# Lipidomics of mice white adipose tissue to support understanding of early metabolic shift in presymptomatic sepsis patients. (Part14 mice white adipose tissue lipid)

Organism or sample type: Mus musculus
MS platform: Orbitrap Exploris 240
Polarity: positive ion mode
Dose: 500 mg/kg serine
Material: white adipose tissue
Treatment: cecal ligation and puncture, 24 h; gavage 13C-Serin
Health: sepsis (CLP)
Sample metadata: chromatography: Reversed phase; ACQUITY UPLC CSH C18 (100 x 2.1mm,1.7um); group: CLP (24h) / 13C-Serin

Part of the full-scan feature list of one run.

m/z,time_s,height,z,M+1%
875.653,921,1.0e6,1,58
896.770,921,1.0e6,1,51
882.754,921,7.4e5,1,69
776.713,921,3.6e6,1,54
762.697,921,3.1e6,1,54
755.595,921,2.5e6,1,51
852.747,921,7.3e5,1,66
770.667,922,4.5e6,1,55
775.621,922,2.4e6,1,51
812.710,922,1.3e6,1,52
791.597,922,1.3e6,1,49
826.729,922,9.7e5,1,49
834.699,924,2.3e6,1,59
878.717,924,1.4e6,1,48
839.654,924,1.1e6,1,53
846.754,924,8.7e5,1,57
878.255,925,8.8e5,2,116
904.738,925,8.2e5,1,64
790.691,925,2.0e6,1,63
789.638,925,8.8e5,-,-
795.648,925,8.7e5,-,-
1128.315,925,8.5e5,1,106
720.650,926,2.3e6,1,53
725.606,926,1.2e6,1,51
785.685,926,1.2e6,-,-
1443.007,926,1.1e6,1,94
670.635,926,9.6e5,1,53
722.666,927,5.2e6,1,51
727.621,927,2.5e6,-,-
694.635,927,1.7e6,1,50
675.591,927,7.7e5,1,48
1469.022,927,2.8e6,1,87
747.669,927,8.6e5,-,-
1484.449,928,3.7e6,1,139
816.707,928,2.9e6,1,48
784.682,928,2.1e6,-,-
696.650,928,1.4e6,1,44
821.663,928,7.9e5,-,-
822.711,929,4.3e6,1,65
796.683,929,2.0e6,1,57
